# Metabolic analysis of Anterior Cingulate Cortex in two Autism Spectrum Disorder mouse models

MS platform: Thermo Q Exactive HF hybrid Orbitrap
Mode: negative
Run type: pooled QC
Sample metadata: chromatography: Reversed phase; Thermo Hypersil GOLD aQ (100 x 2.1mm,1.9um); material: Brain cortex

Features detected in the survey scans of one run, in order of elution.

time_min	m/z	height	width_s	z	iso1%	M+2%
1.19	154.012	2.8e5	7	-	-	-
1.19	325.943	2.1e5	4	-	-	-
1.19	219.063	2.0e5	3	-	-	-
1.20	413.034	1.1e6	4	-	-	-
1.20	357.918	1.0e6	3	-	-	-
1.20	219.979	9.9e5	5	-	-	-
1.20	184.002	9.3e5	6	-	-	-
1.20	477.877	8.2e5	3	-	-	-
1.20	428.976	7.7e5	3	-	-	-
1.20	337.012	7.6e5	4	-	-	-
1.20	156.926	7.3e5	4	-	-	-
1.20	228.064	7.2e5	4	-	-	-
1.20	160.062	6.5e5	4	-	-	-
1.20	395.874	6.4e5	3	-	-	-
1.20	224.925	5.9e5	4	-	-	-
1.20	405.051	5.8e5	3	-	-	-
1.20	319.935	5.4e5	4	-	-	-
1.20	209.031	5.1e5	5	-	-	-
1.20	290.862	5.0e5	4	-	-	-
1.20	384.038	4.6e5	3	-	-	-
1.20	417.912	4.1e5	3	-	-	-
1.20	422.942	3.9e5	3	-	-	-
1.20	221.976	3.8e5	3	-	-	-
1.20	504.915	3.5e5	3	-	-	-
1.20	191.986	3.4e5	5	-	-	-
1.20	358.994	2.6e5	3	-	-	-
1.20	180.932	2.4e5	6	-	-	-
1.20	269.956	1.9e5	3	-	-	-
1.21	135.895	1.2e6	3	-	-	-
1.21	189.989	1.1e6	3	-	-	-
1.21	125.007	1.1e6	5	-	-	-
1.21	241.961	8.3e5	4	-	-	-
1.21	195.051	8.0e5	4	-	-	-
1.21	317.900	7.9e5	4	-	-	-
1.21	302.983	7.5e5	4	-	-	-
1.21	390.964	7.3e5	4	-	-	-
1.21	206.002	6.2e5	3	-	-	-
1.21	172.900	5.7e5	4	-	-	-
1.21	305.070	5.5e5	4	-	-	-
1.21	315.025	5.4e5	4	-	-	-
